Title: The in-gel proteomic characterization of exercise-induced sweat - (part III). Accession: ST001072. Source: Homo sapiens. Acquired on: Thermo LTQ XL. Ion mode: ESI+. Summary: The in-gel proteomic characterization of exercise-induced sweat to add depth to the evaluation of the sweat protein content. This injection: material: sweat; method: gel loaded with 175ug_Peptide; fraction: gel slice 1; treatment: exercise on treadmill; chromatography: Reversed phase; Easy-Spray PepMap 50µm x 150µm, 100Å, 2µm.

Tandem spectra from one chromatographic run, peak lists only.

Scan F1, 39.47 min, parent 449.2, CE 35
219.0,"15"; 235.1,"11"; 262.9,"8"; 302.1,"8"; 334.1,"19"; 360.0,"35"; 362.1,"100"; 378.0,"64"; 403.1,"12"; 405.0,"8"; 420.4,"8"; 421.1,"24"; 431.0,"50"; 432.1,"8".

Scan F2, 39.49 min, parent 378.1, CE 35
120.0,"100"; 230.9,"13"; 245.0,"3"; 263.0,"10"; 314.1,"3"; 332.2,"7"; 333.2,"10"; 342.2,"6"; 349.9,"20"; 359.3,"11"; 360.1,"27"; 361.0,"5".

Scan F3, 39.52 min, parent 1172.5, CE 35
522.3,"33"; 593.3,"28"; 651.3,"30"; 664.4,"22"; 667.3,"21"; 766.2,"21"; 780.3,"23"; 798.2,"34"; 811.4,"68"; 879.4,"23"; 897.3,"30"; 926.5,"100"; 1153.3,"21"; 1154.4,"69".

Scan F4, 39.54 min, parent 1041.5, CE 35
502.2,"20"; 520.2,"24"; 522.4,"31"; 593.5,"18"; 649.2,"18"; 667.3,"50"; 748.3,"20"; 766.3,"22"; 811.5,"100"; 895.5,"13"; 926.5,"54"; 1022.7,"27"; 1023.6,"40"; 1024.5,"26".

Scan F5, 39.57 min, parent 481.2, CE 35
234.0,"11"; 235.2,"7"; 247.1,"7"; 321.2,"7"; 349.0,"78"; 350.2,"8"; 361.7,"23"; 362.3,"100"; 437.0,"15"; 445.1,"8"; 452.3,"9"; 462.2,"39"; 463.1,"81"; 464.1,"87".

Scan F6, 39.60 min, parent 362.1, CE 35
199.0,"6"; 219.2,"11"; 246.9,"100"; 263.2,"5"; 273.0,"4"; 286.0,"5"; 290.0,"12"; 296.2,"14"; 314.1,"45"; 316.2,"6"; 334.1,"8"; 343.3,"9"; 344.1,"31"; 345.1,"13".

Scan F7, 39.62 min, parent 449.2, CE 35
219.1,"17"; 334.2,"14"; 360.1,"26"; 362.2,"100"; 377.3,"9"; 378.1,"54"; 403.1,"10"; 404.3,"8"; 405.1,"13"; 420.5,"11"; 421.2,"25"; 429.0,"8"; 430.3,"20"; 431.1,"63".

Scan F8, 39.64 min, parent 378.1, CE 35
120.0,"100"; 231.0,"14"; 245.1,"7"; 263.0,"19"; 296.2,"5"; 314.1,"8"; 332.1,"8"; 333.1,"12"; 334.1,"6"; 342.1,"10"; 349.7,"28"; 359.3,"15"; 360.0,"62"; 361.0,"15".

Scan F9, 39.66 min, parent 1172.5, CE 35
522.3,"29"; 593.3,"23"; 651.2,"22"; 780.4,"21"; 798.4,"26"; 811.6,"57"; 879.4,"21"; 897.2,"22"; 926.4,"55"; 1026.4,"22"; 1140.6,"25"; 1141.4,"26"; 1153.4,"51"; 1154.4,"100".

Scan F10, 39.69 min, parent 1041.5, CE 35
520.3,"22"; 522.3,"32"; 593.4,"26"; 649.2,"25"; 667.3,"51"; 748.3,"20"; 766.2,"32"; 811.4,"100"; 895.5,"24"; 926.5,"67"; 968.9,"19"; 1022.6,"65"; 1023.5,"98"; 1024.4,"53".

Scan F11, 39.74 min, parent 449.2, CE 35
161.0,"11"; 219.0,"12"; 334.1,"15"; 360.1,"29"; 361.6,"13"; 362.2,"74"; 378.1,"50"; 405.1,"17"; 421.1,"21"; 429.1,"12"; 430.2,"15"; 431.0,"100"; 432.1,"17"; 448.9,"13".

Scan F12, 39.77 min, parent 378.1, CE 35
120.0,"100"; 231.0,"12"; 245.0,"9"; 262.4,"7"; 263.1,"14"; 314.1,"8"; 332.0,"10"; 333.0,"13"; 342.1,"10"; 349.4,"23"; 350.1,"14"; 359.3,"29"; 360.1,"84"; 361.1,"21".

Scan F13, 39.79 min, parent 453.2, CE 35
226.1,"32"; 338.3,"11"; 340.1,"37"; 366.1,"10"; 384.1,"13"; 408.2,"12"; 409.1,"23"; 417.2,"11"; 425.2,"65"; 433.0,"30"; 434.5,"32"; 435.1,"100"; 436.2,"82"; 453.0,"11".

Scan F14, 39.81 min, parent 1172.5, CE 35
522.3,"24"; 651.2,"26"; 667.3,"19"; 780.2,"16"; 798.4,"17"; 811.6,"45"; 897.3,"32"; 926.5,"59"; 1128.8,"21"; 1136.8,"23"; 1140.4,"24"; 1149.9,"42"; 1153.7,"98"; 1154.6,"100".

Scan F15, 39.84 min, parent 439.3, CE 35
211.2,"17"; 229.1,"16"; 310.2,"21"; 321.2,"14"; 325.2,"17"; 367.1,"9"; 393.1,"33"; 394.8,"21"; 403.1,"10"; 410.2,"10"; 411.2,"42"; 420.4,"48"; 421.1,"100"; 422.1,"13".

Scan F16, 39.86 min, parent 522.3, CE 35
219.1,"16"; 240.3,"17"; 247.1,"13"; 258.2,"43"; 276.1,"27"; 375.3,"12"; 376.2,"12"; 478.2,"12"; 479.1,"13"; 485.9,"11"; 494.3,"11"; 503.3,"34"; 504.1,"100"; 505.0,"32".

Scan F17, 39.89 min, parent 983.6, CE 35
342.2,"7"; 359.3,"6"; 368.9,"8"; 397.1,"37"; 468.2,"19"; 488.4,"12"; 496.1,"81"; 607.1,"6"; 625.2,"100"; 738.3,"39"; 837.3,"6"; 962.3,"10"; 965.0,"13"; 965.7,"9".

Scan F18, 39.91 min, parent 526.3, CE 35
235.1,"28"; 249.0,"14"; 277.1,"43"; 352.3,"100"; 370.1,"15"; 395.2,"18"; 412.3,"44"; 413.4,"14"; 482.8,"17"; 497.4,"23"; 498.5,"24"; 507.3,"27"; 508.1,"71"; 509.2,"52".

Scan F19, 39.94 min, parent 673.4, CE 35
235.2,"22"; 277.1,"42"; 379.3,"20"; 380.3,"100"; 397.4,"14"; 499.2,"33"; 517.3,"19"; 537.0,"19"; 554.3,"41"; 637.2,"23"; 652.9,"14"; 654.8,"53"; 655.4,"43"; 656.4,"86".

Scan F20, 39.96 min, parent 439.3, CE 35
211.1,"20"; 229.1,"10"; 310.0,"26"; 321.3,"16"; 325.2,"18"; 393.1,"30"; 395.1,"14"; 403.1,"10"; 410.3,"9"; 411.2,"38"; 419.0,"8"; 420.3,"44"; 421.1,"100"; 422.1,"8".

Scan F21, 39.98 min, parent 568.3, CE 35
310.3,"10"; 358.1,"17"; 393.2,"35"; 421.1,"32"; 439.3,"11"; 451.0,"13"; 525.0,"12"; 532.2,"19"; 539.3,"14"; 540.3,"25"; 548.0,"11"; 549.4,"44"; 550.2,"100"; 551.1,"38".

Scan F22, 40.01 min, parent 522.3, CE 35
219.2,"14"; 222.1,"10"; 240.0,"16"; 247.1,"16"; 258.2,"40"; 276.1,"29"; 478.0,"18"; 486.0,"14"; 487.2,"12"; 493.2,"9"; 494.2,"10"; 503.0,"15"; 504.1,"100"; 505.0,"37".

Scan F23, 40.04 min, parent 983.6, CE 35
342.1,"7"; 359.3,"7"; 397.2,"39"; 468.1,"24"; 488.3,"13"; 495.7,"15"; 496.3,"79"; 624.7,"12"; 625.3,"100"; 720.3,"7"; 738.3,"46"; 837.4,"7"; 962.5,"7"; 965.3,"29".

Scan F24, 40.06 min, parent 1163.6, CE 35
555.4,"15"; 609.3,"31"; 702.4,"11"; 783.3,"14"; 912.7,"11"; 930.4,"17"; 979.6,"13"; 1017.6,"12"; 1127.4,"14"; 1134.7,"15"; 1135.8,"13"; 1144.7,"24"; 1145.5,"100"; 1146.4,"15".

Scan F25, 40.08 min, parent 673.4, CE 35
235.1,"25"; 277.1,"43"; 379.4,"29"; 380.3,"80"; 499.3,"38"; 537.1,"17"; 554.3,"38"; 559.0,"15"; 579.1,"19"; 628.9,"24"; 636.7,"20"; 654.6,"39"; 655.2,"100"; 656.3,"100".

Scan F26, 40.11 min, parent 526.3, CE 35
235.1,"38"; 249.1,"15"; 277.2,"46"; 352.2,"89"; 391.3,"13"; 412.2,"43"; 413.2,"17"; 482.1,"18"; 483.1,"28"; 497.4,"35"; 498.3,"27"; 507.7,"100"; 508.5,"51"; 509.2,"64".

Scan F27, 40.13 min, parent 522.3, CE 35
219.1,"16"; 240.1,"15"; 247.1,"13"; 258.1,"47"; 276.1,"31"; 376.1,"15"; 478.0,"25"; 478.9,"20"; 486.0,"19"; 494.3,"16"; 501.9,"13"; 503.4,"67"; 504.1,"100"; 505.2,"49".

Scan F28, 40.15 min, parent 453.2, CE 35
226.1,"23"; 339.4,"12"; 340.2,"35"; 356.0,"8"; 384.1,"11"; 408.4,"13"; 409.3,"22"; 417.1,"11"; 424.5,"10"; 425.3,"63"; 433.1,"27"; 434.5,"28"; 435.1,"100"; 436.2,"79".

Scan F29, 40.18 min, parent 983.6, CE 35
342.1,"8"; 359.3,"7"; 369.1,"7"; 397.1,"35"; 468.1,"17"; 470.4,"5"; 488.3,"9"; 496.2,"82"; 607.2,"6"; 625.1,"100"; 720.4,"5"; 738.4,"38"; 964.7,"10"; 965.6,"19".

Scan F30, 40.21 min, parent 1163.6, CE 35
537.2,"21"; 555.3,"23"; 609.4,"43"; 702.4,"15"; 783.4,"16"; 795.2,"17"; 801.4,"22"; 866.4,"14"; 912.6,"15"; 930.5,"29"; 1017.5,"19"; 1035.4,"15"; 1145.0,"17"; 1145.6,"100".

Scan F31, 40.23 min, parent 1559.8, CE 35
555.3,"14"; 866.5,"21"; 951.6,"36"; 1163.6,"63"; 1197.5,"12"; 1258.6,"14"; 1276.0,"13"; 1276.7,"100"; 1326.5,"33"; 1391.8,"12"; 1413.6,"15"; 1523.9,"16"; 1540.6,"17"; 1541.8,"77".

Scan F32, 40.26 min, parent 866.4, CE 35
345.3,"20"; 504.3,"9"; 609.3,"43"; 633.2,"14"; 702.2,"14"; 724.4,"13"; 751.8,"11"; 801.7,"9"; 829.7,"12"; 830.6,"11"; 837.5,"24"; 845.7,"11"; 847.4,"49"; 848.3,"100".

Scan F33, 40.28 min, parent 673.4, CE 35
235.2,"14"; 277.2,"30"; 379.2,"12"; 380.3,"56"; 499.3,"26"; 537.3,"14"; 554.5,"28"; 578.9,"16"; 629.5,"12"; 637.1,"12"; 653.2,"13"; 654.4,"23"; 655.2,"100"; 656.4,"68".

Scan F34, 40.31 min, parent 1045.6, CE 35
758.6,"12"; 981.1,"23"; 981.8,"18"; 983.5,"7"; 1001.7,"24"; 1009.6,"8"; 1010.7,"9"; 1014.9,"8"; 1015.7,"23"; 1017.7,"8"; 1023.8,"10"; 1026.7,"24"; 1027.6,"100"; 1028.5,"38".

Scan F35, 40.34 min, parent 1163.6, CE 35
537.2,"20"; 555.3,"29"; 609.4,"50"; 684.4,"16"; 702.3,"19"; 724.4,"19"; 783.4,"18"; 795.3,"17"; 801.4,"23"; 866.5,"14"; 912.4,"21"; 930.5,"32"; 1017.4,"19"; 1145.6,"100".

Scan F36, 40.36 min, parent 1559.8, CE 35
555.3,"10"; 795.5,"10"; 866.4,"12"; 951.6,"22"; 1163.5,"45"; 1197.5,"11"; 1258.7,"11"; 1276.6,"100"; 1326.6,"24"; 1391.6,"18"; 1413.7,"14"; 1431.7,"10"; 1541.1,"16"; 1541.8,"54".

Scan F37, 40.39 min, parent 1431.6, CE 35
1155.5,"4"; 1266.5,"3"; 1318.4,"3"; 1332.6,"4"; 1339.6,"4"; 1349.5,"12"; 1350.5,"9"; 1367.5,"100"; 1396.5,"3"; 1403.5,"6"; 1412.8,"3"; 1413.6,"21"; 1414.6,"10".

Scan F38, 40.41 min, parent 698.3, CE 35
385.3,"10"; 498.4,"11"; 555.4,"10"; 569.4,"16"; 585.2,"24"; 589.4,"11"; 607.3,"33"; 652.3,"10"; 662.2,"30"; 663.2,"13"; 670.3,"49"; 679.7,"26"; 680.3,"100"; 681.4,"10".

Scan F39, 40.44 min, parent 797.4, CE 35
610.4,"23"; 611.3,"10"; 680.3,"19"; 684.3,"25"; 688.3,"10"; 698.3,"40"; 706.4,"31"; 751.3,"15"; 752.3,"10"; 761.3,"19"; 769.4,"57"; 778.7,"32"; 779.4,"100"; 780.4,"9".

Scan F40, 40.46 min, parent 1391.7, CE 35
609.4,"33"; 724.4,"14"; 795.4,"15"; 866.5,"15"; 912.4,"13"; 930.5,"21"; 1011.5,"13"; 1029.6,"14"; 1158.5,"15"; 1163.5,"70"; 1276.6,"100"; 1372.8,"13"; 1373.7,"38"; 1374.6,"33".

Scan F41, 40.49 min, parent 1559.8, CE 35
609.4,"10"; 866.4,"14"; 951.5,"22"; 1163.5,"52"; 1197.6,"14"; 1258.6,"12"; 1276.6,"100"; 1326.7,"18"; 1391.7,"17"; 1413.6,"12"; 1431.7,"12"; 1523.7,"12"; 1540.9,"22"; 1541.8,"75".

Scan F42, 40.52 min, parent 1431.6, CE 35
1155.4,"4"; 1332.6,"4"; 1339.5,"4"; 1349.5,"14"; 1350.6,"8"; 1367.5,"100"; 1395.5,"4"; 1396.5,"4"; 1403.7,"5"; 1413.5,"23"; 1414.5,"11".

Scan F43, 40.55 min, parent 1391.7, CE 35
555.3,"15"; 609.3,"38"; 724.2,"16"; 795.6,"16"; 866.4,"15"; 912.5,"17"; 930.6,"20"; 1029.4,"16"; 1158.5,"22"; 1163.6,"85"; 1276.7,"100"; 1372.5,"12"; 1373.6,"56"; 1374.6,"53".

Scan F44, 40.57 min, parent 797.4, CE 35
609.5,"8"; 610.4,"19"; 611.4,"11"; 680.2,"18"; 684.2,"22"; 698.4,"33"; 706.3,"28"; 751.4,"13"; 752.5,"11"; 761.2,"20"; 769.3,"52"; 778.8,"27"; 779.4,"100"; 780.4,"10".

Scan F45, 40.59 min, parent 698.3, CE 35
385.2,"11"; 498.1,"13"; 569.3,"15"; 585.2,"19"; 589.2,"12"; 607.3,"36"; 652.4,"13"; 653.4,"9"; 662.2,"29"; 663.3,"10"; 670.3,"57"; 679.6,"25"; 680.3,"100"; 681.3,"11".

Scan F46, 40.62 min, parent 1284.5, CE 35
926.4,"11"; 1056.5,"10"; 1155.5,"16"; 1167.5,"9"; 1171.5,"24"; 1185.4,"21"; 1193.6,"21"; 1239.5,"12"; 1248.5,"15"; 1249.5,"20"; 1256.6,"39"; 1265.6,"13"; 1266.5,"100"; 1267.6,"73".

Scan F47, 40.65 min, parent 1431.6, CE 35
1266.5,"3"; 1318.6,"3"; 1332.5,"3"; 1339.5,"4"; 1349.6,"12"; 1350.6,"9"; 1367.5,"100"; 1395.4,"3"; 1403.7,"5"; 1412.9,"4"; 1413.6,"22"; 1414.6,"10".

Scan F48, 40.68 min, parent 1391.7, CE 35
609.5,"39"; 724.4,"21"; 795.5,"16"; 866.4,"20"; 912.5,"14"; 930.3,"26"; 1011.4,"12"; 1029.5,"21"; 1158.5,"19"; 1163.6,"84"; 1276.7,"100"; 1372.6,"21"; 1373.7,"60"; 1374.7,"32".

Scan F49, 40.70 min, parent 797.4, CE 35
385.2,"8"; 609.4,"9"; 610.4,"23"; 680.4,"16"; 684.6,"14"; 688.4,"9"; 698.3,"36"; 706.4,"28"; 751.6,"10"; 761.5,"15"; 769.3,"43"; 778.6,"29"; 779.4,"100"; 780.4,"8".

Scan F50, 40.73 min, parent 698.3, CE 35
385.2,"10"; 498.1,"12"; 569.3,"12"; 585.4,"16"; 589.3,"8"; 607.3,"26"; 652.2,"12"; 653.3,"9"; 662.3,"27"; 669.7,"11"; 670.4,"50"; 679.6,"23"; 680.3,"100"; 681.5,"10".

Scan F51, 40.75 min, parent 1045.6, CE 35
741.5,"8"; 758.5,"13"; 927.7,"9"; 972.3,"11"; 981.0,"15"; 981.7,"8"; 983.6,"7"; 1001.5,"20"; 1009.0,"7"; 1009.8,"12"; 1015.7,"21"; 1026.7,"12"; 1027.6,"100"; 1028.6,"35".

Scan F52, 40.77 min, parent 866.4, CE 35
345.2,"8"; 504.1,"6"; 609.3,"26"; 627.2,"6"; 633.3,"7"; 702.2,"5"; 720.4,"7"; 724.3,"6"; 821.2,"5"; 830.5,"5"; 837.4,"9"; 846.1,"6"; 847.4,"34"; 848.5,"100".

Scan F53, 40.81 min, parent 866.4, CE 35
310.2,"5"; 345.2,"5"; 609.4,"21"; 702.4,"5"; 720.3,"7"; 820.5,"5"; 830.2,"6"; 831.4,"5"; 837.6,"5"; 845.6,"6"; 846.8,"9"; 847.6,"31"; 848.5,"100"; 856.6,"6".

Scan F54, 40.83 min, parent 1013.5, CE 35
405.2,"22"; 496.2,"61"; 609.4,"64"; 686.2,"38"; 704.4,"54"; 719.6,"56"; 720.5,"100"; 737.4,"71"; 849.4,"49"; 867.5,"45"; 977.6,"23"; 991.3,"27"; 995.3,"87"; 996.4,"32".

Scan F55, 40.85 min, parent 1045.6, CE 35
758.4,"14"; 972.2,"10"; 980.9,"17"; 981.7,"11"; 997.5,"10"; 1001.5,"35"; 1009.6,"11"; 1010.7,"11"; 1015.7,"28"; 1023.4,"11"; 1026.1,"9"; 1027.0,"35"; 1027.6,"100"; 1028.5,"51".

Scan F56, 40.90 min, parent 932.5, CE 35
741.2,"9"; 758.5,"7"; 877.7,"10"; 883.1,"7"; 884.4,"10"; 887.0,"6"; 888.4,"16"; 895.5,"7"; 896.5,"12"; 902.5,"22"; 905.5,"8"; 913.5,"82"; 914.5,"100"; 915.5,"30".

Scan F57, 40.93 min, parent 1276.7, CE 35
537.2,"12"; 555.5,"10"; 609.5,"26"; 887.5,"10"; 979.5,"10"; 1043.5,"15"; 1066.6,"52"; 1147.4,"16"; 1162.5,"20"; 1163.6,"10"; 1175.5,"10"; 1257.5,"31"; 1258.2,"22"; 1258.9,"100".

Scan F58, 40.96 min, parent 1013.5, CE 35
405.1,"25"; 496.2,"62"; 609.4,"65"; 686.3,"34"; 704.4,"58"; 719.5,"63"; 720.4,"100"; 737.4,"67"; 849.5,"35"; 867.5,"49"; 977.4,"22"; 994.7,"31"; 995.5,"81"; 996.5,"32".

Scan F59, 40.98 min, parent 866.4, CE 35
310.2,"6"; 496.4,"5"; 539.1,"5"; 609.3,"21"; 720.3,"6"; 811.6,"6"; 812.4,"5"; 820.6,"5"; 830.3,"5"; 831.3,"7"; 846.9,"10"; 847.7,"31"; 848.5,"100"; 856.7,"5".

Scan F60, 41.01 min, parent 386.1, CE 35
178.9,"100"; 208.0,"86"; 225.1,"74"; 226.1,"24"; 243.0,"27"; 276.1,"65"; 294.1,"14"; 295.1,"15"; 350.1,"21"; 357.5,"14"; 358.1,"28"; 367.1,"56"; 368.1,"45"; 369.1,"20".

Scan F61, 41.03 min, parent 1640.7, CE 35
515.1,"36"; 609.3,"24"; 611.2,"28"; 628.1,"95"; 720.4,"30"; 775.2,"62"; 866.4,"25"; 1013.6,"33"; 1126.6,"45"; 1127.5,"27"; 1145.3,"100"; 1621.8,"34"; 1622.8,"86"; 1623.8,"94".

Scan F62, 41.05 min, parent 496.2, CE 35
247.2,"5"; 275.2,"3"; 292.2,"11"; 310.1,"100"; 383.3,"4"; 417.4,"4"; 452.9,"4"; 460.2,"6"; 461.2,"6"; 468.3,"6"; 477.3,"6"; 478.1,"26"; 479.0,"9".

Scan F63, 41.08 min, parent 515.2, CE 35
290.1,"16"; 386.2,"23"; 420.9,"8"; 424.1,"28"; 425.3,"19"; 469.1,"10"; 470.4,"16"; 471.1,"21"; 479.0,"11"; 486.3,"31"; 487.3,"18"; 496.3,"41"; 497.1,"77"; 498.1,"100".

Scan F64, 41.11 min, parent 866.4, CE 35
345.2,"5"; 609.3,"21"; 720.2,"7"; 812.2,"8"; 820.6,"6"; 821.6,"6"; 831.4,"6"; 837.4,"9"; 845.7,"7"; 846.9,"13"; 847.8,"46"; 848.6,"100"; 849.4,"6"; 856.7,"5".

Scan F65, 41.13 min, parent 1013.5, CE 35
496.2,"48"; 609.4,"24"; 653.3,"16"; 654.3,"29"; 686.3,"23"; 704.0,"21"; 719.4,"27"; 720.4,"55"; 737.4,"41"; 849.4,"20"; 867.3,"23"; 977.5,"15"; 995.4,"100"; 996.6,"34".

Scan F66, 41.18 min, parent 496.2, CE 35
275.1,"5"; 292.1,"15"; 310.2,"100"; 383.2,"7"; 417.2,"5"; 452.0,"5"; 453.0,"4"; 460.2,"5"; 461.1,"7"; 467.1,"4"; 468.2,"10"; 477.3,"15"; 478.2,"32"; 479.0,"11".

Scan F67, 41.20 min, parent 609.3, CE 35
234.2,"21"; 247.1,"17"; 310.1,"58"; 345.2,"27"; 421.2,"15"; 435.3,"26"; 463.5,"26"; 495.2,"15"; 564.9,"20"; 573.2,"29"; 588.9,"16"; 590.1,"21"; 590.8,"51"; 591.4,"100".

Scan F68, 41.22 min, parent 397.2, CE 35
169.2,"5"; 282.2,"4"; 284.1,"56"; 295.1,"9"; 326.1,"5"; 351.2,"5"; 353.1,"8"; 354.0,"4"; 368.6,"17"; 369.2,"100"; 378.3,"15"; 379.0,"51"; 380.0,"8"; 396.9,"4".

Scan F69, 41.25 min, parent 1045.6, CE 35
521.3,"7"; 741.4,"8"; 758.4,"12"; 981.3,"12"; 997.6,"7"; 1000.6,"6"; 1001.6,"25"; 1009.7,"11"; 1010.6,"7"; 1015.6,"32"; 1023.7,"8"; 1026.7,"18"; 1027.6,"100"; 1028.6,"33".

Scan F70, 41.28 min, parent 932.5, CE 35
521.3,"5"; 741.5,"10"; 758.5,"10"; 817.7,"5"; 870.6,"6"; 884.4,"10"; 888.5,"22"; 895.9,"7"; 896.7,"11"; 897.5,"5"; 902.5,"28"; 913.5,"36"; 914.5,"100"; 915.5,"28".

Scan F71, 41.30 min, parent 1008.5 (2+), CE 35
758.5,"28"; 836.8,"100"; 845.6,"35"; 932.5,"62"; 951.0,"69"; 951.8,"80"; 971.5,"49"; 972.5,"28"; 990.5,"41"; 991.4,"34"; 1045.6,"65"; 1046.6,"24"; 1084.5,"29"; 1201.7,"67".

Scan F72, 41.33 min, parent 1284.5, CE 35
1084.5,"9"; 1155.6,"19"; 1167.4,"11"; 1171.4,"32"; 1185.6,"14"; 1193.5,"19"; 1238.6,"11"; 1239.6,"15"; 1248.6,"14"; 1249.5,"17"; 1256.4,"47"; 1265.8,"23"; 1266.6,"100"; 1267.6,"65".

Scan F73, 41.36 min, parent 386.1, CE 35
179.0,"54"; 208.0,"43"; 225.0,"100"; 226.0,"22"; 243.0,"17"; 276.1,"80"; 277.1,"13"; 294.1,"9"; 295.0,"11"; 350.1,"28"; 358.0,"23"; 367.2,"67"; 368.1,"58"; 369.1,"17".

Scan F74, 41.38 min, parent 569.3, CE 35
393.1,"8"; 456.2,"11"; 478.2,"20"; 510.2,"8"; 523.4,"9"; 525.2,"7"; 533.0,"15"; 534.1,"8"; 540.5,"6"; 541.3,"24"; 549.0,"8"; 550.5,"31"; 551.2,"100"; 552.2,"13".

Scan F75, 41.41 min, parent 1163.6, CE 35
537.3,"19"; 555.4,"26"; 609.3,"54"; 684.2,"21"; 783.4,"21"; 795.5,"17"; 801.4,"28"; 866.4,"17"; 912.4,"27"; 930.5,"33"; 999.4,"17"; 1017.4,"20"; 1144.9,"18"; 1145.6,"100".

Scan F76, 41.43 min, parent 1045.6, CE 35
741.5,"5"; 758.6,"12"; 980.8,"5"; 981.7,"18"; 997.7,"10"; 1000.9,"6"; 1001.6,"21"; 1009.6,"11"; 1010.6,"6"; 1015.6,"26"; 1023.4,"7"; 1026.7,"19"; 1027.6,"100"; 1028.6,"34".

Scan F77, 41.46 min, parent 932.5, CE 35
741.6,"10"; 758.5,"11"; 884.4,"14"; 885.7,"10"; 886.8,"10"; 888.6,"26"; 896.5,"18"; 897.5,"12"; 902.5,"42"; 911.2,"10"; 912.9,"10"; 913.9,"94"; 914.7,"100"; 915.5,"42".

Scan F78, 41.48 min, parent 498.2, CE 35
225.2,"16"; 310.1,"15"; 311.2,"31"; 379.1,"24"; 385.1,"66"; 406.4,"12"; 407.1,"100"; 439.1,"22"; 462.1,"13"; 469.5,"13"; 470.3,"39"; 479.4,"40"; 480.2,"80"; 481.2,"28".

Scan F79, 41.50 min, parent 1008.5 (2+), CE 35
758.5,"24"; 836.8,"100"; 845.5,"25"; 932.5,"57"; 933.5,"24"; 951.0,"54"; 951.8,"67"; 971.5,"51"; 972.6,"25"; 990.5,"36"; 991.4,"42"; 1045.5,"51"; 1201.8,"60"; 1314.9,"25".

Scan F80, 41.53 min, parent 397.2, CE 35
169.1,"5"; 211.1,"4"; 284.1,"53"; 295.0,"11"; 326.1,"5"; 352.1,"4"; 353.1,"8"; 354.0,"7"; 369.2,"100"; 376.9,"5"; 378.2,"17"; 379.0,"63"; 380.0,"11"; 396.9,"6".

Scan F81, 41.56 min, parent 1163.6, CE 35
537.2,"22"; 555.2,"22"; 609.3,"49"; 684.3,"14"; 702.4,"15"; 724.3,"17"; 783.4,"18"; 801.6,"19"; 866.4,"16"; 912.4,"23"; 930.4,"32"; 1017.6,"17"; 1144.9,"20"; 1145.6,"100".

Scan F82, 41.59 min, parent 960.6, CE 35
410.0,"15"; 500.3,"15"; 529.3,"21"; 642.4,"16"; 668.6,"26"; 670.5,"22"; 687.5,"19"; 769.3,"18"; 925.5,"55"; 926.7,"27"; 927.8,"20"; 941.9,"30"; 942.7,"61"; 943.6,"100".

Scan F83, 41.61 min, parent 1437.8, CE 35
1034.4,"8"; 1051.6,"9"; 1164.7,"10"; 1234.8,"12"; 1246.6,"7"; 1251.7,"100"; 1263.7,"28"; 1377.8,"7"; 1401.3,"7"; 1402.7,"28"; 1403.9,"14"; 1419.0,"15"; 1420.0,"60"; 1420.9,"83".

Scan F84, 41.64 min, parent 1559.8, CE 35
801.3,"13"; 866.4,"14"; 951.5,"24"; 1163.6,"35"; 1197.5,"20"; 1258.5,"17"; 1276.6,"100"; 1326.7,"30"; 1391.6,"16"; 1413.7,"13"; 1514.8,"13"; 1528.8,"13"; 1540.8,"40"; 1541.8,"74".

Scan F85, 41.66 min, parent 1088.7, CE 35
685.5,"17"; 798.4,"12"; 815.5,"15"; 897.6,"13"; 914.5,"30"; 1028.7,"20"; 1044.1,"20"; 1053.6,"15"; 1054.7,"28"; 1060.7,"14"; 1069.2,"22"; 1069.9,"23"; 1070.7,"85"; 1071.7,"100".

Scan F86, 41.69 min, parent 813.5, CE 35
690.8,"3"; 698.9,"5"; 706.4,"4"; 766.8,"6"; 769.0,"6"; 769.9,"4"; 776.8,"9"; 777.6,"5"; 778.5,"5"; 785.5,"5"; 792.9,"7"; 794.1,"6"; 795.4,"100"; 796.6,"48".

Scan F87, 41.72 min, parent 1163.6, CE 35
537.1,"19"; 555.3,"26"; 609.4,"46"; 684.3,"15"; 702.4,"15"; 724.4,"14"; 783.4,"16"; 801.5,"23"; 866.5,"15"; 912.4,"21"; 930.3,"36"; 979.5,"15"; 1017.6,"18"; 1145.6,"100".

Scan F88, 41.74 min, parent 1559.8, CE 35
866.5,"14"; 951.5,"29"; 1098.4,"15"; 1163.5,"44"; 1197.5,"15"; 1258.7,"15"; 1276.6,"100"; 1326.4,"17"; 1391.7,"14"; 1413.6,"18"; 1498.9,"17"; 1514.8,"13"; 1541.0,"48"; 1541.8,"88".

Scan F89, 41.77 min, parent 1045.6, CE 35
741.5,"8"; 758.5,"14"; 981.6,"8"; 983.4,"5"; 997.6,"6"; 1000.9,"5"; 1001.6,"19"; 1009.7,"8"; 1010.7,"8"; 1015.6,"28"; 1017.5,"5"; 1026.7,"14"; 1027.6,"100"; 1028.6,"29".

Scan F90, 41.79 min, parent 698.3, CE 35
385.2,"8"; 498.3,"10"; 569.3,"14"; 585.2,"16"; 589.1,"8"; 607.4,"24"; 652.2,"13"; 653.3,"10"; 662.2,"25"; 669.8,"11"; 670.4,"34"; 679.6,"33"; 680.3,"100"; 681.5,"8".

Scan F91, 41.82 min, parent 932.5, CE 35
573.3,"8"; 741.5,"18"; 758.5,"16"; 884.3,"13"; 887.8,"8"; 888.5,"24"; 895.5,"8"; 896.5,"12"; 897.5,"8"; 901.8,"8"; 902.6,"36"; 913.7,"52"; 914.6,"100"; 915.5,"48".
